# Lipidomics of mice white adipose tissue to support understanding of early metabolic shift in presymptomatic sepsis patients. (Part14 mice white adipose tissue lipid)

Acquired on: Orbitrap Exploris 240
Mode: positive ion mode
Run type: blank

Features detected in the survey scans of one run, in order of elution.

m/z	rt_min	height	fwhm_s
327.008	13.60	4.9e4	4
979.765	13.61	1.2e5	17
1072.300	13.61	8.8e4	31
686.555	13.61	6.0e4	30
798.928	13.61	6.0e4	9
469.328	13.61	5.7e4	5
949.704	13.62	1.2e5	3
802.248	13.62	1.1e5	6
721.207	13.62	1.0e5	12
898.168	13.62	1.0e5	18
955.708	13.62	9.8e4	5
591.554	13.62	8.3e4	7
810.705	13.62	7.8e4	12
238.099	13.62	7.8e4	81
833.504	13.62	7.7e4	5
894.663	13.62	7.5e4	6
933.694	13.62	6.7e4	6
201.008	13.62	6.4e4	6
333.300	13.62	6.4e4	7
453.398	13.62	6.2e4	7
1013.750	13.62	6.2e4	5
321.263	13.62	5.8e4	20
226.891	13.62	5.8e4	20
273.168	13.62	5.5e4	7
687.203	13.62	5.2e4	4
926.789	13.62	5.1e4	8
441.361	13.62	5.1e4	5
936.270	13.63	2.2e5	3
936.749	13.63	1.5e5	39
1175.357	13.63	1.3e5	3
520.436	13.63	1.2e5	18
803.586	13.63	1.1e5	6
780.572	13.63	1.0e5	15
1188.360	13.63	9.5e4	3
777.234	13.63	8.4e4	13
996.604	13.63	7.2e4	83
795.583	13.63	6.7e4	14
499.816	13.63	6.2e4	10
601.876	13.63	5.4e4	5
631.393	13.64	5.2e4	7
797.927	13.65	1.1e5	5
1006.721	13.65	8.3e4	62
784.667	13.65	7.0e4	22
1040.632	13.65	6.5e4	15
573.359	13.65	6.2e4	8
814.284	13.66	2.2e5	3
706.496	13.66	1.9e5	7
212.143	13.66	8.7e4	15
377.326	13.66	8.6e4	70
617.466	13.66	8.0e4	50
993.816	13.66	7.6e4	21
380.337	13.66	6.8e4	12
1215.749	13.66	6.7e4	16
607.460	13.66	6.3e4	9
626.660	13.66	5.5e4	6
725.536	13.67	8.9e4	6
779.248	13.67	8.6e4	12
832.607	13.67	7.6e4	5
487.393	13.67	5.9e4	4
595.372	13.67	5.6e4	10
834.615	13.67	5.4e4	5
307.950	13.67	5.3e4	17
984.257	13.69	1.7e5	5
983.259	13.69	1.7e5	5
447.345	13.69	1.6e5	27
591.496	13.69	1.3e5	8
522.597	13.69	9.4e4	36
920.559	13.69	8.8e4	10
636.479	13.69	8.2e4	18
937.572	13.69	8.1e4	47
956.711	13.69	6.8e4	4
746.561	13.69	6.8e4	15
557.445	13.69	6.6e4	20
684.577	13.69	6.5e4	8
653.408	13.69	5.8e4	5
743.545	13.70	8.2e4	14
691.507	13.70	5.5e4	9
319.284	13.70	5.3e4	13
749.548	13.71	7.2e4	23
927.189	13.71	5.8e4	9
878.645	13.71	5.8e4	5
640.588	13.72	1.3e5	29
776.574	13.72	1.1e5	5
811.604	13.72	9.4e4	23
436.400	13.72	7.2e4	74
305.303	13.72	6.0e4	26
226.180	13.72	5.1e4	7
659.514	13.72	4.7e4	5
796.582	13.73	9.7e4	9
970.738	13.73	5.9e4	9
705.520	13.73	5.2e4	6
856.304	13.74	9.2e4	5
640.663	13.74	5.4e4	12
485.388	13.74	4.7e4	11
631.393	13.75	7.0e4	28
753.561	13.76	1.1e5	8
674.556	13.76	4.6e4	6
728.495	13.77	1.1e5	51
799.585	13.77	7.3e4	7
607.959	13.77	6.0e4	7
